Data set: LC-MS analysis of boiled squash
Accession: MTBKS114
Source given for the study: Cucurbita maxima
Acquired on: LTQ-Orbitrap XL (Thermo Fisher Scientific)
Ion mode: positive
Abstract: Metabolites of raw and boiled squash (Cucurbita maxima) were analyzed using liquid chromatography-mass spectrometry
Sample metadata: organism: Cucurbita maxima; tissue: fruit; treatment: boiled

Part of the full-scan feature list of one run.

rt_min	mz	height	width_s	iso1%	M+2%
51.05	235.184	4.5e5	23	-	-
51.05	341.266	2.8e5	12	17	-
51.05	818.914	6.5e4	92	53	-
51.13	344.316	1.4e5	12	21	-
51.15	366.298	7.8e4	15	23	-
51.20	1099.639	9.6e4	24	-	-
51.20	1166.663	8.4e4	89	-	-
51.28	619.437	2.2e5	12	46	11
51.28	821.907	1.8e5	206	-	-
51.28	734.481	1.6e5	210	-	-
51.28	707.462	1.5e5	357	45	-
51.28	575.413	1.5e5	20	34	-
51.28	235.169	9.8e4	43	-	-
51.28	729.526	9.0e4	210	-	-
51.28	839.495	6.8e4	83	-	-
51.31	235.185	4.3e5	44	-	-
51.31	570.457	1.9e5	20	-	-
51.31	235.187	1.9e5	11	-	-
51.31	618.428	1.8e5	12	-	-
51.31	601.425	1.1e5	12	50	-
51.31	609.296	1.1e5	12	-	-
51.31	1100.642	6.7e4	23	36	-
51.31	110.071	6.0e4	49	-	-
51.38	907.535	4.8e5	100	-	-
51.38	733.478	4.1e5	210	-	-
51.38	578.420	1.1e5	12	36	-
51.38	415.198	7.1e4	37	-	-
51.38	235.165	6.9e4	20	-	-
51.38	415.448	6.5e4	17	-	-
51.38	571.461	5.6e4	20	-	-
51.41	235.175	2.5e5	28	-	-
51.41	1165.660	8.0e4	64	-	-
51.43	378.047	9.5e4	40	-	-
51.43	822.409	8.7e4	213	-	-
51.46	553.261	8.8e4	103	96	-
51.46	235.163	5.9e4	46	-	-
51.53	1166.161	9.8e4	92	-	-
51.56	526.431	2.3e5	31	31	-
51.56	531.386	1.9e5	20	32	-
51.59	702.214	3.7e5	20	-	-
51.59	124.087	1.6e5	287	-	-
51.64	707.169	1.5e5	18	48	-
51.64	667.176	5.6e4	18	-	-
51.66	487.360	3.5e5	17	-	-
51.66	703.214	1.9e5	18	52	-
51.66	614.484	1.6e5	28	-	-
51.66	1253.531	1.3e5	74	72	-
51.66	483.408	8.6e4	17	-	-
51.66	156.077	7.3e4	131	-	-
51.69	415.042	3.0e5	12	14	35
51.69	378.023	6.5e4	50	-	-
51.71	469.331	1.0e5	14	39	-
51.71	700.234	8.2e4	47	-	-
51.71	184.112	7.1e4	306	-	-
51.74	618.428	1.6e5	18	23	-
51.74	376.045	1.5e5	47	17	-
51.74	380.041	1.3e5	144	-	-
51.74	427.245	1.2e5	11	23	-
51.74	263.237	7.5e4	12	-	-
51.74	1123.715	6.5e4	66	44	-
51.76	235.187	2.5e5	15	-	-
51.76	601.425	1.5e5	20	43	-
51.76	439.382	6.7e4	15	-	-
51.82	629.273	1.8e5	17	34	-
51.82	375.268	8.3e4	11	-	-
51.84	886.556	3.8e5	122	-	-
51.84	1280.717	2.7e5	53	-	-
51.84	376.026	9.9e4	48	-	-
51.94	394.352	2.3e5	16	21	-
51.94	447.287	1.4e5	39	28	-
51.94	377.326	1.1e5	19	23	-
51.94	959.079	1.0e5	28	-	-
51.94	1215.566	7.9e4	18	62	16
51.94	1494.830	7.7e4	114	-	-
51.94	609.262	5.9e4	10	-	-
51.94	1044.647	5.9e4	47	-	-
51.94	422.384	5.9e4	10	-	-
51.96	977.560	1.2e5	47	50	15
51.96	337.274	1.2e5	30	25	-
51.99	777.551	2.7e5	30	48	-
51.99	939.605	7.6e4	27	-	-
51.99	378.047	7.2e4	24	22	-
52.01	335.258	1.2e5	27	21	-
52.04	489.279	2.1e5	45	53	-
52.06	1102.700	3.7e5	1359	-	-
52.06	597.488	1.9e5	25	43	-
52.06	656.525	1.2e5	30	48	9
52.09	759.541	1.4e5	28	46	14
52.09	958.578	7.4e4	33	73	-
52.11	393.279	1.6e5	10	24	-
52.11	1319.770	1.2e5	56	78	36
52.16	350.326	1.1e5	19	-	-
52.16	497.265	6.0e4	40	-	-
52.24	482.405	3.0e5	15	23	-
52.24	378.026	7.4e4	15	-	-
52.26	488.364	8.9e4	15	-	-
52.29	378.022	6.1e4	39	24	58
52.31	235.174	3.0e5	12	-	-
52.31	1281.218	1.5e5	56	-	-
52.31	609.259	7.2e4	46	-	-
52.31	1281.719	6.9e4	51	-	-
52.34	235.187	2.2e5	15	20	-
52.41	443.334	5.0e5	18	20	-
52.41	1126.687	4.0e5	171	21	-
52.41	607.265	3.1e5	126	-	-
52.41	438.379	2.9e5	17	21	-
52.41	235.175	2.4e5	31	-	-
52.41	1279.714	2.4e5	56	139	-
52.41	236.178	2.1e5	255	-	-
52.41	311.994	2.1e5	278	-	-
52.41	376.050	1.5e5	21	-	-
52.41	887.559	1.1e5	125	-	-
52.41	612.289	1.1e5	131	15	-
52.41	1493.827	9.0e4	86	-	-
52.41	1109.663	8.7e4	234	-	-
52.41	235.163	6.7e4	35	-	-
52.41	236.189	6.2e4	66	-	-
52.44	235.174	3.0e5	9	-	-
52.44	625.275	2.5e5	229	38	-
52.44	1139.652	2.0e5	444	68	27
52.44	1253.532	1.2e5	18	62	31
52.44	376.028	1.1e5	21	13	-
52.44	609.254	6.8e4	17	42	-
52.54	399.308	4.4e5	29	19	-
52.54	475.387	1.5e5	12	26	-
52.54	376.030	1.1e5	15	-	-
52.62	579.270	7.6e4	155	-	-
52.62	666.604	6.5e4	69	-	-
52.62	998.289	5.8e4	38	82	-
52.67	601.425	5.5e4	26	54	-
52.69	235.185	5.0e5	29	-	-
52.69	355.282	3.2e5	31	21	-
52.69	235.176	3.1e5	31	-	-
52.69	376.046	1.5e5	67	16	-
52.69	609.297	1.2e5	11	-	-
52.72	571.313	1.5e5	29	64	-
52.74	1103.674	1.4e5	28	59	18
52.74	1122.706	1.3e5	31	-	-
52.74	378.023	6.9e4	44	-	-
52.74	309.987	6.1e4	21	23	46
52.74	779.567	5.6e4	28	-	-
52.74	415.198	5.6e4	21	-	-
52.77	1361.748	1.5e5	31	168	-
52.77	1363.252	1.2e5	31	-	-
52.77	609.303	6.5e4	38	32	-
52.82	607.256	3.4e5	6	38	22
52.85	401.284	1.9e5	14	37	-
52.85	235.164	5.5e4	20	-	-
53.02	669.418	2.8e5	12	38	7
53.02	519.139	1.9e5	11	26	24
53.02	371.101	1.4e5	9	24	17
53.02	537.149	7.1e4	9	34	-
53.02	427.245	6.9e4	29	36	-
53.05	559.131	3.0e5	9	27	26
53.05	699.596	7.7e4	40	35	-
53.05	643.588	7.6e4	51	-	-
53.05	653.572	6.2e4	9	-	-
53.10	907.535	2.2e5	32	50	17
53.10	682.447	1.6e5	17	42	12
53.10	1003.244	1.3e5	35	80	73
53.10	816.985	1.1e5	43	-	-
53.10	380.041	1.0e5	60	-	-
53.10	133.097	1.0e5	82	-	-
53.10	374.303	9.9e4	18	26	-
53.10	235.165	9.0e4	11	-	-
53.10	376.025	7.6e4	21	-	-
53.10	415.448	6.4e4	20	-	-
53.10	815.528	6.0e4	23	42	-
53.10	1110.665	5.9e4	175	-	-
53.10	307.987	5.6e4	25	-	-
53.13	235.175	2.9e5	49	-	-
53.13	695.434	1.4e5	28	37	-
53.13	919.736	7.3e4	61	74	-
53.13	553.595	6.6e4	70	-	-
53.13	804.552	6.6e4	40	-	-
53.13	429.261	5.8e4	11	27	-
53.15	235.185	3.3e5	23	-	-
53.18	814.988	9.8e4	64	32	-
53.18	707.462	8.5e4	114	45	-
53.18	812.991	5.6e4	29	-	-
53.20	893.721	6.6e4	56	74	-
53.20	797.398	6.1e4	114	-	-
53.28	463.318	6.4e4	11	29	-
53.28	723.379	6.1e4	99	-	-
53.33	961.645	1.4e5	103	-	-
53.33	553.261	8.7e4	128	-	-
53.33	591.498	7.7e4	27	-	-
53.33	887.626	5.6e4	35	59	-
53.38	376.030	9.2e4	24	-	-
53.38	1153.281	6.1e4	94	-	-
53.41	1099.639	4.3e5	30	60	21
53.41	1094.684	7.7e4	31	63	-
53.41	584.473	7.0e4	18	38	-
53.51	378.042	1.7e5	20	-	-
53.51	962.647	9.3e4	44	-	-
53.51	1166.161	6.7e4	43	-	-
53.51	215.125	5.5e4	212	-	-
53.54	589.428	1.0e5	20	24	-
53.54	655.397	6.1e4	45	40	-
53.56	545.402	1.5e5	20	27	-
53.56	540.447	9.2e4	18	40	-
53.56	1151.282	6.6e4	93	106	-
53.59	1255.815	1.9e5	13	88	38
53.59	655.376	7.6e4	17	33	-
53.59	378.023	6.0e4	17	-	-
53.59	771.502	5.6e4	21	-	-
53.64	617.420	2.1e5	20	45	12
53.66	399.211	7.4e4	12	-	-
53.71	235.164	5.6e4	37	-	-
53.74	501.376	2.4e5	20	25	-
53.74	496.421	9.6e4	20	27	-
53.79	257.162	8.8e4	105	-	-
53.84	235.191	1.2e5	30	15	-
53.87	457.350	3.6e5	20	26	-
53.87	452.394	8.6e4	16	24	-
53.87	235.167	6.9e4	16	-	-
53.89	601.425	2.0e5	19	41	12
53.89	235.162	5.7e4	11	-	-
53.92	565.404	1.4e5	14	45	-
53.92	181.122	8.7e4	16	-	-
53.94	1111.126	7.2e4	42	-	-
54.00	413.323	3.9e5	22	21	-
54.00	408.368	8.1e4	22	-	-
54.00	615.404	8.1e4	51	-	-
54.15	821.907	3.0e5	103	-	-
54.15	733.478	2.6e5	113	46	12
54.15	272.191	1.5e5	227	-	-
54.15	378.042	1.5e5	13	-	-
54.15	1109.682	1.5e5	99	-	-
54.15	839.495	1.0e5	96	-	-
54.15	945.435	8.0e4	103	-	-
54.15	861.477	7.9e4	83	-	-
54.18	369.297	3.5e5	22	22	-
54.18	1037.664	5.8e4	106	-	-
54.18	871.416	5.7e4	106	-	-
54.21	1110.625	6.9e4	20	92	-
54.28	235.185	3.8e5	40	14	-
54.28	235.174	3.0e5	11	-	-
54.28	235.169	1.2e5	19	15	-
54.28	376.026	8.2e4	20	-	-
54.28	415.198	5.8e4	35	-	-
54.36	755.460	8.1e4	93	-	-
54.41	821.406	3.9e5	100	-	-
54.41	235.176	3.1e5	41	-	-
54.41	1035.664	1.6e5	106	74	-
54.41	1110.686	1.1e5	103	44	34
54.41	832.898	8.9e4	38	14	-
54.41	226.951	7.8e4	44	-	-
54.44	235.175	2.1e5	71	-	-
54.47	376.027	6.7e4	41	-	-
54.49	832.397	8.1e4	37	43	-
54.52	946.437	6.1e4	103	-	-
54.62	146.980	4.9e5	130	-	-
54.77	1110.665	6.0e4	92	-	-
54.79	1383.810	2.4e5	22	90	38
54.79	1197.680	2.0e5	29	152	-
54.79	775.536	1.0e5	16	52	10
54.79	235.163	5.7e4	10	-	-
54.82	335.258	6.3e4	21	20	-
54.84	235.185	3.7e5	33	-	-
54.84	813.491	2.5e5	24	51	-
54.84	865.505	1.8e5	28	52	-
54.84	407.245	1.1e5	24	12	-
55.02	758.222	6.7e4	78	-	-
55.07	102.128	1.3e5	173	-	-
55.07	235.169	1.2e5	18	15	-
55.07	553.261	8.1e4	17	79	-
55.10	235.185	3.3e5	34	-	-
55.10	1109.681	8.1e4	30	-	-
55.12	226.951	8.6e4	17	-	-
55.12	832.898	6.6e4	22	-	-
55.15	755.460	7.0e4	20	38	-
55.15	861.477	6.9e4	20	47	-
55.20	832.397	8.5e4	25	-	-
55.20	378.046	7.9e4	26	14	-
55.28	376.027	7.9e4	61	-	-
55.28	501.376	5.9e4	15	25	-
55.36	1189.611	1.8e5	29	-	-
55.36	1099.642	1.4e5	20	57	27
55.36	1137.597	7.2e4	23	60	22
55.36	1257.599	5.5e4	29	-	-
55.38	380.041	8.1e4	53	-	-
55.38	775.536	6.7e4	20	46	-
55.41	927.268	3.3e5	35	48	-
55.41	569.298	1.7e5	26	58	-
55.46	1359.733	1.6e5	28	135	-
55.48	1190.615	1.1e5	32	-	-
55.48	952.302	6.5e4	37	84	55
55.51	613.242	6.3e4	12	34	-
55.53	235.175	2.8e5	36	-	-
55.53	889.233	1.0e5	35	-	-
55.53	890.234	1.0e5	34	58	31
55.61	413.324	1.1e5	15	22	-
55.64	933.221	3.3e5	33	41	13
55.66	235.174	2.9e5	24	-	-
55.66	376.028	8.0e4	47	-	-
55.71	615.258	2.2e5	13	45	10
55.74	945.200	3.3e5	30	78	63
55.74	937.586	2.7e5	20	63	19
55.74	897.627	2.2e5	52	62	18
55.74	380.041	8.5e4	28	-	-
55.74	663.454	7.4e4	43	41	-
55.74	1255.723	6.4e4	13	98	49
55.74	1201.550	6.2e4	13	117	33
55.76	680.480	5.6e4	46	39	-
55.79	1347.883	2.0e5	32	78	39
55.79	1272.731	1.1e5	40	44	13
55.79	369.297	9.4e4	18	24	-
55.84	376.027	5.7e4	23	-	-
55.86	1271.728	1.3e5	41	-	-
55.94	649.124	1.2e5	14	46	31
55.94	235.190	1.0e5	57	-	-
55.94	593.158	7.4e4	14	40	28
55.97	736.533	1.3e5	23	53	-
56.04	1126.687	4.9e5	215	19	-
56.04	1035.664	1.2e5	67	71	-
56.04	961.645	1.1e5	63	-	-
56.04	1109.681	1.0e5	60	77	43
56.04	832.397	9.5e4	56	-	-
56.04	861.477	7.7e4	60	48	-
56.04	714.552	7.7e4	25	-	-
56.04	1449.357	5.9e4	28	-	-
56.07	235.176	2.4e5	15	-	-
56.07	822.409	1.5e5	66	-	-
56.07	1109.663	9.1e4	135	-	-
56.10	229.141	4.0e5	232	-	-
56.12	553.595	7.3e4	16	-	-
56.17	1123.642	1.5e5	18	-	-
56.17	1285.854	1.1e5	26	89	-
56.27	639.402	1.2e5	35	38	7
56.30	1223.825	2.6e5	20	80	44
56.30	601.425	1.3e5	24	43	9
56.30	639.381	8.9e4	27	-	-
56.30	235.197	6.0e4	44	-	-
56.35	611.184	2.1e5	45	8	20
56.40	282.279	1.8e5	20	20	-
56.43	378.042	1.5e5	22	-	-
56.43	1123.715	6.1e4	127	-	-
56.45	821.406	3.8e5	74	89	-
56.45	612.180	1.5e5	42	-	-
56.45	755.460	7.2e4	63	51	-
56.45	707.462	6.0e4	66	-	-
56.45	797.398	5.5e4	59	-	-
56.48	235.174	2.5e5	14	-	-
56.48	226.951	1.4e5	51	-	-
56.48	962.647	8.0e4	59	-	-
56.48	376.027	7.5e4	23	-	-
56.48	832.898	7.4e4	52	53	-
56.48	1080.552	6.5e4	9	-	-
56.48	599.409	5.7e4	34	-	-
56.50	945.435	7.4e4	60	-	-
56.53	235.191	1.0e5	28	-	-
56.53	785.518	5.7e4	20	44	-
56.63	146.980	5.0e5	6	-	-
56.68	235.186	3.0e5	17	16	-
56.68	907.535	2.2e5	25	-	-
56.68	378.046	1.1e5	25	-	-
56.68	376.050	8.1e4	52	-	-
56.79	958.646	5.1e5	14	51	19
56.79	1031.590	3.0e5	14	48	16
56.79	618.517	2.7e5	17	20	-
56.79	885.553	1.8e5	29	62	-
56.79	1280.723	1.5e5	16	125	-
56.79	908.538	1.2e5	19	-	-
56.81	979.576	1.3e5	12	68	14
56.81	1099.577	9.0e4	12	-	-
56.81	471.105	5.6e4	6	-	-
56.84	480.984	5.2e5	5	-	-
56.84	812.991	4.7e5	5	-	-
56.84	478.986	3.7e5	5	-	-
56.84	1139.652	3.4e5	8	62	-
56.84	293.233	3.1e5	5	-	-
56.84	130.159	2.4e5	6	-	-
56.84	103.956	2.1e5	6	-	-
56.84	482.981	2.0e5	5	-	-
56.84	131.962	1.6e5	5	-	-
56.84	257.162	1.5e5	8	-	-
56.84	118.086	1.2e5	6	-	-
56.84	804.552	6.7e4	6	57	-
56.87	578.284	5.2e5	5	57	-
56.87	490.287	5.2e5	7	50	-
56.87	186.981	4.8e5	7	-	-
56.87	1121.623	4.3e5	8	71	-
56.87	499.273	4.3e5	5	49	-
56.87	658.311	4.2e5	5	55	-
56.87	100.510	4.2e5	8	-	-
56.87	1278.722	2.9e5	7	75	-
56.87	1261.695	2.4e5	7	74	27
56.87	190.979	2.1e5	5	-	-
56.87	149.953	2.0e5	5	-	-
56.87	500.270	1.6e5	7	-	-
56.87	579.280	1.5e5	5	-	-
56.87	839.495	1.5e5	8	47	-
56.87	843.454	1.4e5	8	53	-
56.87	576.785	1.4e5	5	-	-
56.87	151.950	1.3e5	5	-	-
56.87	580.300	1.3e5	7	-	-
56.87	192.976	1.1e5	5	-	-
56.87	233.966	9.1e4	7	-	-
56.87	113.017	8.0e4	5	-	-
56.87	194.975	7.9e4	5	-	-
56.87	873.433	7.3e4	5	52	-
56.87	109.522	7.2e4	5	-	-
56.87	482.298	7.1e4	8	51	-
56.87	115.964	6.8e4	5	-	-
56.87	101.509	6.0e4	5	-	-
56.92	145.035	4.7e5	7	-	-
